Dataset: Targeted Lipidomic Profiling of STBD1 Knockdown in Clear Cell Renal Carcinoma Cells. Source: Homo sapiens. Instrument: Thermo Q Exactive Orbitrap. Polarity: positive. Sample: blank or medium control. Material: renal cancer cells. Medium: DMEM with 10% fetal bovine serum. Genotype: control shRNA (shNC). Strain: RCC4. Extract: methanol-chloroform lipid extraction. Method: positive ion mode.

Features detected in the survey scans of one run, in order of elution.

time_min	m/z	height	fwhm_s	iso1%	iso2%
14.36	686.643	5.8e4	7	-	-
14.36	842.745	5.4e4	7	46	-
14.36	472.489	2.7e4	7	-	-
14.36	593.672	2.1e4	8	-	-
14.39	612.645	3.0e5	8	50	9
14.39	690.617	8.5e4	7	-	-
14.41	986.800	1.1e5	7	63	-
14.41	964.819	3.0e4	7	-	-
14.41	744.685	2.8e4	8	51	-
14.41	982.785	1.9e4	7	-	-
14.47	718.669	2.3e4	7	-	-
14.50	564.609	1.5e5	8	51	-
14.52	686.643	1.8e5	8	54	-
14.52	664.661	7.3e4	7	43	-
14.52	646.651	6.4e4	7	-	-
14.52	844.680	2.3e4	12	-	-
14.55	716.653	5.0e4	7	-	-
14.55	696.628	2.8e4	12	-	-
14.55	422.303	2.7e4	123	33	-
14.55	413.324	1.9e4	110	-	-
14.58	579.619	7.9e4	8	-	-
14.58	369.352	3.1e4	13	-	-
14.58	294.939	2.6e4	129	-	-
14.58	457.350	2.1e4	48	-	-
14.58	624.848	2.1e4	94	-	-
14.60	1053.300	1.6e5	6	-	-
14.60	1039.270	8.0e4	6	-	-
14.60	1069.313	7.6e4	6	-	-
14.60	218.920	7.1e4	106	-	-
14.60	410.856	4.5e4	133	-	-
14.60	249.185	4.0e4	12	-	-
14.60	414.270	3.4e4	157	-	-
14.60	1077.226	2.9e4	6	-	-
14.60	273.185	2.7e4	10	-	-
14.60	422.882	2.4e4	93	-	-
14.60	272.944	2.3e4	20	-	-
14.60	330.264	2.2e4	13	-	-
14.60	858.731	2.0e4	16	-	-
14.60	206.154	1.9e4	28	-	-
14.60	237.148	1.9e4	79	-	-
